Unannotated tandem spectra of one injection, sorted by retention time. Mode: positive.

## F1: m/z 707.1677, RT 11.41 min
381.293 (4), 399.260 (4), 618.740 (5), 641.490 (7), 704.527 (9), 707.166 (100)

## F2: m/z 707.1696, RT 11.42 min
480.792 (7), 641.445 (7), 705.495 (12), 707.167 (100)

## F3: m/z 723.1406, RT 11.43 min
184.073 (8), 187.159 (9), 588.826 (8), 616.790 (6), 641.478 (8), 683.229 (100), 683.322 (7), 684.230 (28), 685.228 (45), 685.453 (7), 686.237 (12), 721.462 (6), 721.513 (20), 723.142 (23)

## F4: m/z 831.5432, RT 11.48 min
184.068 (14), 347.098 (16), 413.254 (8), 414.265 (5), 441.300 (6), 507.443 (12), 669.480 (8), 695.486 (5), 829.523 (5), 831.541 (100)

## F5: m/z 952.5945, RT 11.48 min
267.040 (6), 434.217 (7), 704.560 (7), 876.185 (8), 884.466 (4), 884.607 (100), 885.610 (38), 886.618 (22), 887.605 (9), 906.578 (11), 907.594 (9), 908.598 (8), 952.598 (24)

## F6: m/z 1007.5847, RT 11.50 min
329.243 (6), 874.562 (6), 937.574 (5), 938.595 (4), 939.596 (100), 940.600 (53), 941.605 (16), 942.612 (7), 1004.721 (4), 1005.228 (4), 1005.604 (4), 1007.578 (25)

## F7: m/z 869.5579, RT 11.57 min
184.070 (4), 405.140 (6), 469.262 (3), 470.281 (3), 551.757 (4), 648.643 (4), 669.438 (4), 799.562 (5), 800.545 (3), 866.563 (4), 866.908 (5), 869.561 (100)

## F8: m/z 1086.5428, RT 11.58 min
357.065 (8), 670.687 (6), 681.468 (6), 911.599 (7), 1009.690 (6), 1084.530 (5), 1086.542 (100)

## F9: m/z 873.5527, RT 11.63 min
314.270 (5), 455.263 (9), 471.108 (9), 603.313 (11), 617.318 (13), 631.335 (7), 646.345 (10), 659.362 (5), 673.395 (5), 675.405 (5), 711.486 (9), 737.514 (12), 869.573 (5), 870.572 (8), 871.576 (6), 873.553 (100)

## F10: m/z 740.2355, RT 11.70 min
347.030 (4), 365.043 (5), 375.026 (6), 377.023 (4), 415.109 (6), 431.086 (17), 432.090 (5), 433.085 (11), 434.090 (4), 449.099 (18), 450.101 (4), 451.097 (11), 699.211 (100), 700.213 (31), 701.208 (51), 702.211 (15), 703.215 (4), 737.520 (4)

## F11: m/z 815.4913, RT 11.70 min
617.353 (9), 681.410 (5), 702.250 (6), 812.681 (5), 815.492 (100)

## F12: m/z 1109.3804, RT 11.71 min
128.150 (7), 172.117 (19), 182.138 (8), 268.028 (7), 471.107 (100), 472.109 (24), 473.106 (56), 474.107 (13), 475.104 (8), 477.090 (5), 486.820 (7), 889.587 (7), 1022.692 (5)

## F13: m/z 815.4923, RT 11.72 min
125.095 (1), 160.195 (1), 182.126 (1), 184.071 (3), 200.142 (1), 221.114 (1), 419.240 (5), 420.245 (2), 602.721 (1), 617.365 (5), 618.375 (1), 619.408 (1), 619.472 (1), 621.657 (1), 813.506 (1), 813.567 (1), 813.722 (1), 815.492 (100)

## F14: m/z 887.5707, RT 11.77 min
313.269 (4), 645.342 (5), 802.243 (5), 822.551 (3), 826.663 (3), 867.565 (4), 883.572 (6), 884.585 (4), 885.518 (4), 885.567 (10), 885.745 (3), 885.928 (4), 887.567 (100)

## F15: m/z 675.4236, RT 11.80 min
184.075 (7), 211.259 (4), 285.125 (3), 420.194 (3), 429.851 (3), 472.807 (6), 516.794 (3), 621.422 (3), 640.452 (7), 641.473 (5), 641.541 (3), 658.391 (3), 673.424 (5), 673.502 (4), 675.423 (100)

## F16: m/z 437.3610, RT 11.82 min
322.877 (4), 435.358 (4), 437.358 (100)

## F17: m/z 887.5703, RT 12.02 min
286.244 (3), 323.183 (2), 469.277 (3), 604.295 (4), 631.333 (17), 632.339 (6), 633.332 (3), 641.490 (2), 659.362 (18), 660.363 (7), 687.394 (2), 688.390 (3), 725.516 (5), 726.515 (3), 727.519 (3), 875.208 (2), 885.691 (2), 887.571 (100)

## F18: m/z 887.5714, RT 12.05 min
127.039 (1), 145.051 (1), 285.243 (2), 405.136 (2), 469.274 (3), 498.308 (1), 603.297 (4), 604.309 (3), 631.330 (24), 632.336 (8), 633.324 (2), 659.359 (13), 660.366 (2), 687.388 (3), 725.513 (10), 726.526 (5), 727.534 (1), 887.570 (100)

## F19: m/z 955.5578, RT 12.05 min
226.953 (7), 365.099 (5), 469.289 (7), 603.289 (5), 632.322 (6), 641.479 (6), 659.362 (7), 726.511 (5), 887.570 (100), 888.571 (55), 889.560 (31), 890.572 (12), 893.107 (7), 909.554 (5), 910.575 (9), 951.628 (5), 952.851 (7), 955.544 (9)

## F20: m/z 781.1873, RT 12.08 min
385.229 (7), 777.376 (7), 777.482 (6), 777.566 (6), 777.983 (7), 778.529 (5), 779.138 (8), 779.560 (9), 781.188 (100)

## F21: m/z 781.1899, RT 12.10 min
641.546 (4), 648.778 (5), 714.727 (5), 777.549 (6), 778.488 (8), 778.570 (8), 781.189 (100)

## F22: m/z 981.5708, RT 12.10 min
636.255 (8), 657.318 (10), 657.353 (12), 658.357 (8), 659.353 (9), 660.379 (10), 913.589 (100), 914.588 (57), 915.595 (21), 916.604 (19), 935.579 (8), 936.562 (8), 981.579 (29)

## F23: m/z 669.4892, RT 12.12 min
415.264 (6), 427.275 (3), 507.444 (7), 508.444 (4), 641.449 (4), 666.126 (7), 667.122 (8), 667.434 (4), 669.490 (100)

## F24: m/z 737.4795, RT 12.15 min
181.136 (8), 266.179 (8), 427.256 (10), 467.263 (9), 483.329 (10), 507.421 (8), 669.491 (100), 670.497 (41), 671.501 (15), 691.478 (6), 693.484 (5), 733.552 (6), 735.494 (15)

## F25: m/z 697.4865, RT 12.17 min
173.971 (4), 239.243 (6), 311.722 (4), 313.278 (3), 441.245 (22), 442.256 (5), 443.256 (5), 469.274 (4), 497.311 (5), 498.308 (3), 535.425 (5), 554.542 (3), 693.624 (5), 694.487 (4), 695.605 (6), 697.488 (100)

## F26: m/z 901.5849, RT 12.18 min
158.959 (5), 226.949 (5), 450.374 (5), 544.322 (21), 545.318 (5), 855.460 (8), 899.632 (6), 899.763 (5), 901.584 (100)

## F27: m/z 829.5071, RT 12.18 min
221.105 (4), 419.251 (7), 433.249 (8), 617.422 (4), 631.396 (4), 632.405 (5), 697.491 (17), 825.711 (7), 827.549 (4), 829.509 (100)

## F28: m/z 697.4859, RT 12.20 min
109.101 (4), 127.036 (4), 257.214 (8), 311.295 (6), 313.280 (12), 441.244 (26), 441.301 (5), 442.250 (11), 455.273 (3), 469.273 (4), 497.312 (17), 498.312 (12), 535.435 (7), 552.535 (6), 694.474 (4), 694.509 (4), 695.622 (4), 697.487 (100)

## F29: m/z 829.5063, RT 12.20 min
163.060 (6), 339.234 (7), 433.251 (5), 560.784 (6), 697.480 (10), 698.467 (5), 826.550 (8), 827.656 (6), 829.509 (100)

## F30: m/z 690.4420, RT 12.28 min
109.098 (25), 265.960 (11), 413.259 (12), 547.478 (55), 548.481 (23), 550.511 (14), 551.527 (19), 552.537 (31), 678.061 (18), 688.451 (21), 688.489 (13), 690.435 (100)

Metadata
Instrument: maXis
Method: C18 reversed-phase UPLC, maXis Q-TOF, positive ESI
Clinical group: chronic periodontitis
Time: baseline (visit 1)
Dataset: Periodontitis
MassIVE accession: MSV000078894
